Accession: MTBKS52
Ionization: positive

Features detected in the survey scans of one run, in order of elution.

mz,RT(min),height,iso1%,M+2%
243.888,14.87,5.2e1,-,-
529.256,14.87,3.1e1,-,-
158.968,14.87,2.8e1,-,-
520.486,14.87,2.5e1,-,-
550.542,14.87,2.2e1,-,-
600.428,14.87,1.9e1,-,-
542.214,14.88,5.1e1,-,-
494.472,14.88,2.3e1,-,-
588.546,14.88,1.5e1,-,-
532.493,14.89,2.4e1,-,-
540.553,14.89,2.2e1,-,-
138.978,14.89,1.8e1,-,-
292.613,14.89,1.7e1,-,-
582.619,14.89,1.6e1,-,-
315.285,14.89,1.6e1,-,-
617.424,14.89,1.6e1,-,-
449.265,14.90,6.5e1,-,-
991.546,14.90,3.9e1,-,-
291.619,14.90,3.4e1,-,-
639.150,14.90,2.1e1,-,-
1023.501,14.90,2.0e1,-,-
313.910,14.90,1.9e1,-,-
537.202,14.91,2.2e1,-,-
554.564,14.91,1.8e1,-,-
574.534,14.91,1.6e1,-,-
969.567,14.92,4.3e1,-,-
767.460,14.92,2.6e1,-,-
496.494,14.92,2.3e1,-,-
138.983,14.92,1.9e1,-,-
504.466,14.92,1.6e1,-,-
544.202,14.93,2.5e1,-,-
492.467,14.93,1.6e1,-,-
256.918,14.93,1.5e1,-,-
467.274,14.93,8.6e1,-,-
304.976,14.93,4.1e1,-,-
566.562,14.93,3.1e1,-,-
641.143,14.93,2.9e1,-,-
522.510,14.93,2.9e1,-,-
608.610,14.93,2.0e1,-,-
498.504,14.93,2.0e1,-,-
636.656,14.93,1.7e1,-,-
300.978,14.94,4.8e1,-,-
550.550,14.94,2.6e1,-,-
546.503,14.94,2.5e1,-,-
532.484,14.94,2.4e1,-,-
545.200,14.94,2.0e1,-,-
311.260,14.94,1.8e1,-,-
563.532,14.94,1.7e1,-,-
243.888,14.95,5.3e1,-,-
580.212,14.95,4.9e1,-,-
520.496,14.95,3.0e1,-,-
117.964,14.95,2.4e1,-,-
684.151,14.95,2.1e1,-,-
146.985,14.95,1.7e1,-,-
574.534,14.95,1.6e1,-,-
115.968,14.96,3.8e1,-,-
508.493,14.96,3.1e1,-,-
992.564,14.96,2.5e1,-,-
618.599,14.96,2.4e1,-,-
354.340,14.97,8.3e1,-,-
682.158,14.97,2.7e1,-,-
1023.495,14.97,2.5e1,-,-
480.461,14.97,2.1e1,-,-
114.017,14.97,2.0e1,-,-
467.283,14.98,8.3e1,-,-
540.207,14.98,5.2e1,-,-
582.236,14.98,3.0e1,33,-
239.238,14.98,2.6e1,-,-
281.252,14.98,2.2e1,-,-
313.902,14.98,2.0e1,-,-
263.238,14.98,7.6e1,-,-
282.279,14.98,5.1e1,-,-
510.503,14.98,3.4e1,-,-
534.500,14.98,2.8e1,-,-
1025.504,14.98,2.8e1,-,-
435.103,14.98,2.5e1,-,-
125.971,14.98,1.8e1,-,-
286.908,14.98,1.6e1,-,-
334.171,14.99,2.4e1,-,-
156.992,14.99,2.2e1,-,-
818.441,14.99,2.0e1,-,-
529.251,15.00,4.6e1,-,-
767.468,15.00,2.4e1,50,-
715.202,15.00,2.1e1,-,-
336.332,15.01,4.5e1,-,-
566.575,15.01,2.7e1,-,-
546.491,15.01,2.2e1,-,-
540.560,15.01,2.2e1,-,-
146.979,15.01,2.0e1,-,-
550.534,15.02,2.6e1,-,-
604.586,15.02,2.5e1,-,-
554.449,15.02,2.3e1,-,-
511.513,15.02,1.7e1,-,-
241.885,15.03,4.7e1,-,-
552.551,15.03,3.4e1,-,-
632.616,15.03,2.2e1,-,-
590.564,15.03,2.0e1,-,-
992.578,15.03,1.8e1,-,-
581.218,15.03,1.6e1,-,-
141.961,15.04,8.6e1,-,-
282.285,15.04,4.8e1,-,-
538.204,15.04,4.3e1,84,-
245.879,15.04,3.4e1,-,-
480.454,15.04,2.1e1,-,-
607.604,15.04,1.8e1,-,-
524.519,15.04,3.7e1,38,-
291.617,15.04,2.2e1,-,-
154.966,15.04,1.8e1,-,-
610.624,15.04,1.7e1,-,-
485.293,15.05,5.3e1,31,-
243.888,15.06,6.6e1,25,-
606.599,15.06,3.1e1,-,-
496.490,15.06,2.8e1,-,-
163.992,15.06,2.5e1,-,-
509.492,15.06,1.8e1,-,-
128.955,15.06,1.7e1,-,-
547.212,15.06,1.6e1,-,-
300.981,15.07,3.7e1,-,-
526.536,15.07,2.7e1,-,-
576.542,15.07,2.3e1,-,-
620.610,15.08,2.6e1,-,-
991.544,15.08,2.3e1,-,-
146.985,15.08,2.2e1,-,-
648.637,15.08,2.1e1,-,-
662.661,15.08,1.8e1,-,-
536.516,15.09,4.9e1,-,-
682.149,15.09,2.5e1,-,-
183.969,15.09,2.0e1,-,-
660.645,15.09,1.9e1,-,-
308.299,15.09,8.2e1,-,-
485.284,15.09,4.9e1,-,-
144.981,15.09,4.5e1,-,-
241.889,15.09,4.4e1,-,-
138.979,15.09,3.3e1,-,-
140.957,15.09,1.8e1,-,-
684.163,15.09,1.7e1,-,-
590.556,15.10,2.7e1,-,-
532.492,15.10,2.5e1,-,-
516.353,15.10,1.7e1,-,-
165.992,15.11,5.5e1,-,-
101.507,15.11,4.2e1,-,-
510.407,15.11,2.0e1,-,-
467.284,15.12,5.5e1,-,-
142.988,15.12,4.0e1,-,-
498.496,15.12,2.4e1,-,-
523.499,15.12,2.0e1,-,-
484.480,15.12,2.0e1,-,-
579.575,15.12,1.8e1,-,-
992.562,15.12,1.6e1,-,-
559.384,15.13,3.7e1,-,-
604.591,15.13,3.0e1,-,-
526.529,15.13,2.9e1,-,-
554.435,15.13,2.7e1,-,-
207.022,15.13,2.3e1,-,-
110.518,15.13,2.0e1,-,-
468.461,15.13,1.6e1,-,-
505.246,15.14,3.3e1,-,-
286.905,15.14,2.6e1,-,-
154.993,15.14,2.2e1,-,-
586.536,15.14,1.7e1,-,-
550.528,15.15,4.7e1,-,-
453.793,15.15,2.7e1,-,-
553.561,15.15,2.3e1,-,-
154.970,15.15,2.1e1,-,-
111.974,15.15,2.0e1,-,-
186.980,15.15,7.0e1,-,-
485.289,15.15,3.7e1,30,-
552.552,15.15,3.4e1,-,-
540.549,15.15,3.2e1,34,-
520.493,15.15,2.9e1,-,-
582.601,15.15,2.6e1,-,-
608.614,15.15,2.4e1,-,-
518.476,15.15,1.8e1,-,-
662.670,15.15,1.8e1,-,-
447.254,15.15,1.8e1,-,-
544.211,15.15,1.7e1,-,-
111.278,15.15,1.7e1,-,-
117.962,15.16,2.6e1,-,-
494.821,15.16,2.6e1,-,-
554.567,15.16,2.6e1,-,-
588.558,15.16,2.4e1,-,-
137.968,15.16,2.4e1,-,-
140.962,15.16,2.3e1,-,-
480.448,15.16,2.2e1,-,-
156.989,15.16,2.1e1,-,-
634.620,15.17,3.1e1,-,-
114.015,15.17,2.9e1,-,-
535.503,15.17,2.2e1,-,-
494.809,15.17,2.0e1,-,-
484.497,15.17,1.9e1,-,-
581.204,15.17,1.6e1,-,-
125.973,15.17,1.6e1,-,-
539.210,15.18,7.1e1,-,-
564.549,15.18,4.6e1,-,-
101.010,15.18,3.9e1,-,-
284.912,15.18,3.7e1,-,-
138.982,15.18,3.2e1,-,-
453.780,15.19,3.6e1,-,-
546.504,15.19,3.0e1,57,-
549.512,15.19,2.6e1,-,-
100.012,15.20,6.3e1,-,-
550.544,15.20,4.8e1,-,-
562.542,15.20,4.4e1,-,-
592.580,15.20,3.5e1,-,-
537.525,15.20,1.6e1,-,-
178.998,15.20,1.6e1,-,-
543.199,15.20,3.8e1,-,-
532.483,15.20,2.8e1,-,-
158.961,15.20,2.1e1,-,-
605.601,15.20,2.0e1,-,-
630.587,15.20,2.0e1,-,-
492.459,15.20,1.9e1,-,-
167.991,15.20,1.8e1,-,-
560.523,15.21,3.1e1,51,-
618.608,15.21,2.9e1,-,-
632.614,15.21,2.6e1,-,-
538.196,15.21,2.1e1,-,-
413.275,15.21,1.8e1,-,-
165.990,15.22,5.4e1,-,-
142.989,15.22,4.3e1,-,-
453.784,15.22,3.0e1,-,-
642.604,15.22,1.7e1,-,-
605.580,15.22,1.6e1,-,-
113.966,15.23,7.4e1,-,-
115.966,15.23,5.7e1,-,-
512.513,15.23,3.0e1,-,-
110.520,15.23,2.1e1,-,-
163.995,15.24,3.9e1,-,-
524.525,15.24,3.9e1,-,-
546.498,15.24,3.0e1,-,-
646.636,15.24,2.2e1,-,-
470.472,15.24,1.6e1,-,-
109.521,15.24,1.5e1,-,-
144.984,15.25,6.2e1,-,-
590.555,15.25,2.8e1,-,-
523.507,15.25,2.1e1,-,-
644.625,15.25,1.8e1,-,-
540.220,15.25,1.8e1,-,-
927.259,15.25,1.6e1,-,-
471.331,15.26,7.1e1,-,-
594.602,15.26,3.7e1,-,-
467.276,15.26,2.6e1,-,-
565.553,15.26,2.2e1,-,-
140.962,15.26,2.9e1,-,-
484.487,15.26,2.5e1,-,-
337.277,15.26,2.2e1,-,-
637.647,15.26,1.5e1,-,-
241.887,15.27,4.9e1,-,-
522.501,15.27,4.8e1,-,-
496.491,15.27,3.7e1,-,-
592.591,15.27,3.5e1,-,-
178.994,15.27,2.0e1,-,-
623.648,15.27,1.7e1,-,-
186.982,15.28,7.6e1,-,-
532.492,15.28,2.5e1,-,-
660.643,15.28,2.4e1,-,-
715.184,15.28,2.2e1,-,-
156.993,15.28,2.1e1,-,-
619.604,15.28,1.8e1,-,-
128.953,15.28,1.5e1,-,-
596.284,15.29,4.0e1,-,-
508.491,15.29,3.9e1,-,-
606.590,15.29,3.7e1,-,-
615.265,15.29,3.4e1,-,-
100.959,15.29,2.6e1,-,-
286.904,15.29,2.5e1,-,-
313.904,15.29,2.5e1,-,-
967.584,15.29,1.7e1,-,-
592.269,15.30,4.9e1,-,-
592.579,15.30,3.9e1,-,-
604.578,15.30,3.7e1,-,-
498.500,15.30,2.5e1,-,-
561.131,15.30,2.3e1,-,-
371.109,15.30,2.2e1,-,-
625.276,15.30,1.8e1,-,-
552.552,15.31,5.0e1,-,-
562.533,15.31,4.3e1,-,-
595.617,15.31,4.1e1,-,-
529.259,15.31,2.6e1,-,-
441.312,15.31,2.2e1,-,-
608.615,15.31,3.8e1,-,-
566.569,15.31,3.7e1,-,-
610.637,15.31,2.9e1,-,-
648.653,15.31,2.6e1,-,-
549.517,15.31,1.9e1,-,-
614.581,15.31,1.7e1,-,-
223.990,15.32,6.6e1,-,-
508.270,15.32,4.0e1,-,-
534.509,15.32,3.9e1,-,-
453.786,15.32,2.5e1,-,-
603.568,15.32,1.7e1,-,-
223.994,15.33,6.7e1,-,-
427.306,15.33,6.0e1,-,-
594.590,15.33,5.4e1,-,-
145.957,15.33,5.3e1,-,-
505.256,15.33,3.3e1,-,-
656.607,15.33,2.9e1,-,-
520.494,15.33,2.7e1,-,-
624.651,15.33,1.9e1,-,-
485.290,15.33,1.8e1,-,-
111.977,15.33,1.8e1,-,-
612.560,15.33,1.7e1,-,-
520.488,15.34,3.1e1,-,-
506.469,15.34,2.7e1,-,-
565.550,15.34,2.5e1,-,-
136.023,15.34,1.6e1,-,-
427.301,15.35,6.1e1,-,-
548.517,15.35,4.2e1,-,-
638.666,15.35,2.3e1,-,-
599.413,15.35,1.8e1,-,-
140.997,15.36,8.2e1,-,-
647.649,15.36,2.2e1,-,-
539.549,15.36,2.1e1,-,-
244.888,15.36,1.5e1,-,-
524.516,15.37,4.7e1,54,-
692.633,15.37,4.2e1,-,-
512.521,15.37,3.4e1,-,-
313.909,15.37,2.9e1,-,-
515.361,15.37,2.7e1,-,-
583.609,15.37,1.8e1,-,-
548.527,15.37,4.3e1,-,-
588.553,15.37,3.6e1,-,-
103.961,15.37,2.0e1,-,-
609.624,15.37,1.9e1,-,-
541.555,15.37,1.8e1,-,-
188.980,15.37,1.7e1,-,-
273.171,15.37,1.6e1,-,-
186.978,15.38,6.9e1,-,-
140.962,15.38,4.0e1,-,-
574.544,15.38,3.1e1,-,-
595.596,15.38,2.2e1,-,-
577.547,15.38,2.1e1,-,-
337.274,15.38,1.9e1,-,-
110.519,15.38,1.8e1,-,-
636.642,15.39,3.1e1,-,-
558.508,15.39,2.0e1,-,-
543.208,15.39,1.8e1,-,-
509.480,15.39,1.8e1,-,-
649.656,15.39,1.7e1,-,-
334.311,15.40,8.3e1,-,-
550.544,15.40,5.7e1,-,-
567.575,15.40,2.6e1,-,-
531.267,15.40,2.6e1,-,-
568.580,15.41,3.5e1,-,-
284.915,15.41,3.2e1,-,-
511.509,15.41,2.1e1,-,-
167.990,15.41,1.9e1,-,-
633.630,15.41,1.8e1,-,-
522.509,15.42,4.5e1,-,-
622.627,15.42,3.4e1,-,-
245.878,15.42,2.8e1,-,-
614.565,15.42,2.2e1,-,-
286.903,15.42,2.0e1,-,-
586.545,15.42,2.9e1,-,-
496.493,15.42,2.6e1,-,-
605.591,15.42,2.0e1,-,-
112.964,15.42,1.6e1,-,-
529.256,15.43,2.3e1,-,-
337.282,15.43,2.3e1,-,-
537.523,15.43,2.2e1,-,-
549.520,15.43,2.0e1,-,-
224.994,15.43,2.0e1,-,-
658.628,15.43,1.8e1,-,-
482.478,15.43,1.8e1,-,-
528.539,15.43,1.7e1,-,-
140.997,15.44,7.0e1,-,-
383.276,15.44,5.8e1,-,-
538.532,15.44,5.4e1,-,-
594.599,15.44,4.4e1,-,-
644.622,15.44,2.7e1,-,-
117.959,15.44,2.0e1,-,-
302.903,15.44,1.9e1,-,-
597.619,15.44,1.9e1,-,-
546.510,15.45,3.7e1,-,-
634.638,15.45,3.6e1,61,-
622.627,15.45,3.4e1,-,-
101.008,15.45,3.2e1,-,-
508.265,15.45,3.1e1,-,-
494.469,15.45,2.8e1,-,-
676.689,15.45,2.3e1,-,-
686.667,15.45,1.8e1,-,-
556.582,15.45,1.5e1,-,-
606.599,15.46,4.3e1,-,-
602.574,15.46,3.7e1,-,-
142.994,15.46,3.3e1,-,-
512.527,15.46,3.2e1,-,-
183.973,15.46,2.3e1,-,-
338.339,15.46,1.8e1,-,-
536.520,15.47,5.2e1,-,-
580.581,15.47,5.0e1,-,-
608.621,15.47,3.5e1,-,-
163.994,15.47,3.2e1,-,-
114.016,15.47,2.6e1,-,-
535.507,15.47,2.3e1,-,-
651.658,15.47,1.6e1,-,-
550.535,15.48,5.6e1,-,-
562.540,15.48,4.4e1,-,-
534.502,15.48,4.0e1,-,-
582.589,15.48,3.5e1,-,-
579.572,15.48,3.1e1,-,-
